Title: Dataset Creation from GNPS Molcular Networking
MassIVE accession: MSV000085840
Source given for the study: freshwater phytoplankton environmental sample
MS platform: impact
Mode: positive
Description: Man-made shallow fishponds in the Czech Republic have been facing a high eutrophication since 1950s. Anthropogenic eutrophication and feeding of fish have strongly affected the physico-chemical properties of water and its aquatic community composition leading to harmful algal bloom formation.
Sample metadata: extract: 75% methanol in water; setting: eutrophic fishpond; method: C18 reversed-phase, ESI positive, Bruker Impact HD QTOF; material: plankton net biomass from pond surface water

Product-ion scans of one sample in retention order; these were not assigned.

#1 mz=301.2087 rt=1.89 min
156.963;84
174.974;74
192.985;88
299.186;100

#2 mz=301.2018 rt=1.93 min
156.964;9
174.973;8
192.985;12
299.185;6
301.201;100

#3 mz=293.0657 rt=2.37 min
104.107;100
118.086;4
203.049;5
236.149;53
236.992;33
293.063;38

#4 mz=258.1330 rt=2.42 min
104.107;28
105.110;2
124.999;8
155.068;20
171.063;100
172.066;7
184.073;6
258.131;9

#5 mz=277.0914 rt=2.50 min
86.098;1
104.106;19
118.086;2
141.012;4
160.110;2
185.061;1
187.037;2
188.040;4
189.035;7
200.085;19
201.089;3
221.019;45
244.075;2
277.090;100

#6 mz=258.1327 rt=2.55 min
104.107;56
105.110;3
125.000;16
155.068;21
156.070;2
166.063;2
171.063;100
172.066;7
184.073;13
258.131;10

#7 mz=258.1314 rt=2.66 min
86.096;2
98.984;2
104.107;100
105.110;6
125.000;30
166.062;3
171.062;4
184.073;22
228.097;4

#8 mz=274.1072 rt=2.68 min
112.999;2
141.012;17
143.028;2
143.045;2
143.080;4
171.076;3
185.001;3
185.062;6
200.085;100
201.090;6
202.102;4
242.115;4
244.075;13

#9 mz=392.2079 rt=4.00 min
204.088;100
205.091;10
287.125;13
305.134;6
333.131;19
334.134;3

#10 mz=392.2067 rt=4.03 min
204.088;100
205.090;13
287.124;12
288.128;2
305.134;6
333.130;19
334.133;4

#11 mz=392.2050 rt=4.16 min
204.088;100
205.090;9
287.124;12
305.135;6
333.130;18
334.133;4

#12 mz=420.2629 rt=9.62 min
112.087;100
113.090;7
264.160;4
420.261;50
